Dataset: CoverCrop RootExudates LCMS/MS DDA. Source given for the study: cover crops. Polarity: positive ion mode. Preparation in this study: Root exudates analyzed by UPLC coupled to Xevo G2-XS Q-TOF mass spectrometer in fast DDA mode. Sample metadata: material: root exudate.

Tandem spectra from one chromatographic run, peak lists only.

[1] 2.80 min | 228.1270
strong (>30%): 100.079 146.086
medium (5-30%): 69.956 82.064 82.069 97.968 99.039 100.073 111.024 111.045 112.111 113.108 121.001 132.033 146.076 147.059 149.026 156.085 174.059 210.143 212.112 213.128

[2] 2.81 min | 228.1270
strong (>30%): 100.075 146.082
medium (5-30%): 81.076 82.067 86.027 97.965 102.025 102.065 105.068 128.065 129.068 145.018 150.031 154.131 162.042 165.024 171.924 182.084 183.080 203.053 213.120 214.119

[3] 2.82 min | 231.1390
strong (>30%): 72.082
medium (5-30%): 86.099 91.055 92.017 106.067 110.096 115.012 122.092 124.085 126.094 130.070 131.044 134.970 144.081 144.090 149.071 150.056 160.062 167.021 188.070 198.095 214.148

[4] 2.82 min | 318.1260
strong (>30%): 144.040 144.051
medium (5-30%): 60.058 97.075 111.081 116.048 119.049 122.025 128.032 130.105 145.046 145.054 170.034 174.103 175.112 175.120 195.971 215.002 235.068 255.037 261.150 300.143

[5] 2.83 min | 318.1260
strong (>30%): 144.044 175.122
medium (5-30%): 88.084 111.116 114.062 114.106 115.092 129.124 144.054 145.049 158.093 158.099 172.013 179.035 214.088 221.019 236.987 251.099 259.120 273.132 275.114 302.076

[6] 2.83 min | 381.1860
strong (>30%): 177.057 251.095
medium (5-30%): 114.103 121.064 126.060 131.130 141.083 145.032 157.107 162.040 176.072 207.144 210.886 219.065 219.082 249.059 262.101 265.179 281.120 283.095 324.109 324.132

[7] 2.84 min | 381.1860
strong (>30%): 177.056 219.064 251.092
medium (5-30%): 114.098 114.106 117.033 131.134 132.107 178.056 252.088 322.167 364.182
weak (<5%): 72.083 158.063 158.108 188.057 234.083 252.098 263.141 288.134 289.080 364.196

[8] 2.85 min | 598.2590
strong (>30%): 436.222
medium (5-30%): 155.116 155.127 172.147 187.043 265.087 266.091 301.155 347.154 437.223 451.436
weak (<5%): 75.092 181.135 256.085 260.169 267.062 301.175 302.157 322.139 341.979 409.866 471.046

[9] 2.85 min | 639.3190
strong (>30%): 192.139
medium (5-30%): 193.141 232.114 603.311 603.328 621.318 639.324
weak (<5%): 129.050 228.151 228.162 244.128 308.940 395.137 396.486 459.198 478.071 523.290 531.179 553.088 618.744 622.324 622.352

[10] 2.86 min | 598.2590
strong (>30%): 436.224
medium (5-30%): 172.147 188.046 219.088 256.108 265.089 265.102 301.153 437.230
weak (<5%): 155.116 172.135 191.087 261.119 265.070 266.084 301.169 325.157 355.869 433.170 475.480 555.281 581.461

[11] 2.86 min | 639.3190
strong (>30%): 192.135 192.145 639.318
medium (5-30%): 111.050 185.090 187.074 193.141 225.058 232.106 232.116 253.141 295.128 390.221 470.947 556.182 574.063 581.240 599.070 603.296 621.323 622.335 623.343

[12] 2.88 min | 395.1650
strong (>30%): 219.068 265.075
medium (5-30%): 114.100 119.056 145.015 175.043 188.057 201.061 218.123 220.067 220.082 229.046 233.047 266.076 293.030 293.044 305.160 306.170 307.171 337.136 349.158 360.191

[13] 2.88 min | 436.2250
strong (>30%): 265.091 280.168 292.166 293.168 301.154
medium (5-30%): 152.050 170.977 172.079 172.141 246.964 253.054 253.096 264.151 277.920 280.185 309.142 337.156 337.171 353.031 354.070 370.232 401.180

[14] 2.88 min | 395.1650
strong (>30%): 219.066 265.073 293.034
medium (5-30%): 115.088 128.125 140.004 140.067 145.015 146.029 157.109 173.046 175.047 176.081 201.057 236.095 242.120 266.086 281.156 305.157 306.174 334.170 336.162

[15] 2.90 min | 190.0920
strong (>30%): 147.104 147.111 162.093
medium (5-30%): 91.054 105.980 116.054 117.061 119.075 120.081 135.091 136.084 148.110 148.120 159.097 163.087 163.101 172.051 174.091 174.100
weak (<5%): 146.017 148.067 149.118

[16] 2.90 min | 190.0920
strong (>30%): 148.115 162.093
medium (5-30%): 89.043 91.056 116.053 118.066 119.074 120.075 120.083 121.086 131.072 146.105 147.100 147.107 162.102 163.089 163.099 172.110
weak (<5%): 92.056 133.094 146.099 173.113

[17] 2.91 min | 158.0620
strong (>30%): 115.055 143.072 143.079
medium (5-30%): 91.053 91.058 116.052 116.061 116.980 130.065 140.052 142.060 142.068 144.075
weak (<5%): 72.989 92.061 102.875 108.033 116.069 117.055 129.070 130.075 156.085

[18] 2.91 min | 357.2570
strong (>30%): 100.112 196.170 213.198 227.179 230.235 244.207 322.246 340.262
medium (5-30%): 114.086 114.093 133.114 140.094 197.175 209.168 210.140 226.191 244.195 245.212 322.270 323.256 341.245 341.273

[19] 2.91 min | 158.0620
strong (>30%): 115.053 115.060 142.070 143.069 143.079
medium (5-30%): 80.050 89.039 91.059 116.053 116.067 117.063 118.068 130.062 131.075 140.052 140.063 142.053 142.064 143.007 144.082 150.125 156.080

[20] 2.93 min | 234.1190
strong (>30%): 152.069 152.078
medium (5-30%): 83.089 93.058 106.079 120.049 121.090 132.080 132.087 136.969 153.068 160.107 162.024 188.145
weak (<5%): 94.067 103.054 109.033 118.067 175.920 188.154 216.143 218.112

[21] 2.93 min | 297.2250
strong (>30%): 112.113 198.152
medium (5-30%): 83.050 83.093 98.096 104.069 106.078 109.072 116.076 127.076 128.039 129.057 139.012 139.073 164.065 223.160 240.075 242.053 250.116 251.104 262.139 279.123

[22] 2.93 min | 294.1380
strong (>30%): 108.082 121.028 133.027 133.075 136.068 136.079 148.081 150.926 151.067 153.068 157.087 158.110 162.038 166.085 168.963 178.043 194.115 196.097 206.063 235.107 241.119 280.030

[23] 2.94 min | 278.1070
strong (>30%): 201.048
medium (5-30%): 135.012 196.065
weak (<5%): 55.062 112.111 112.116 167.034

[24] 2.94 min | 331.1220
strong (>30%): 210.150
medium (5-30%): 70.064 70.068 110.062 112.084 128.071 129.044 133.079 145.092 156.054 156.066 174.066 184.101 186.072 209.172 226.108 228.110 250.120 271.132 274.132 294.216 295.202

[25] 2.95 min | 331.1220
strong (>30%): 70.067 186.066 210.153 226.095 295.208
medium (5-30%): 107.090 128.072 129.044 140.084 156.060 166.129 174.065 174.073 201.097 209.165 210.141 211.147 211.155 225.118 228.113 250.113 271.120

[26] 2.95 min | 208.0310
strong (>30%): 84.960 133.053
medium (5-30%): 77.038 104.049 105.037 132.046 148.039 148.054 148.119
weak (<5%): 79.059 105.058 106.046 108.051 117.063 126.062 131.041 132.069 138.968 147.032 160.044 172.070 190.128

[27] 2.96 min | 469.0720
strong (>30%): 214.081 221.042 221.051 300.151 306.070 347.098 425.109 426.123 450.172 453.348
medium (5-30%): 110.050 116.074 222.054 300.124 307.109 322.243 340.260 343.300 380.236 383.084 435.092 452.347

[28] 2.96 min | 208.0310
strong (>30%): 84.960
medium (5-30%): 105.034 132.045 133.049 133.058 148.084 149.060
weak (<5%): 71.071 79.052 91.061 104.047 104.058 105.059 106.063 108.057 120.955 126.068 135.096 149.024 149.041 159.033 164.107

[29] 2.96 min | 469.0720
strong (>30%): 100.083 113.070 215.065 219.139 221.048 227.169 228.068 240.102 247.008 253.066 271.041 290.072 326.277 347.091 347.105 383.102 435.333 452.362 453.334 453.348
medium (5-30%): 177.029 224.091

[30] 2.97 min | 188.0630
strong (>30%): 104.048 104.056
medium (5-30%): 85.054 91.054 105.004 105.054 113.117 115.050 115.058 121.080 132.049 142.057 142.073 146.075 146.091 147.053 147.062 173.115
weak (<5%): 77.044 121.030 130.035 144.042
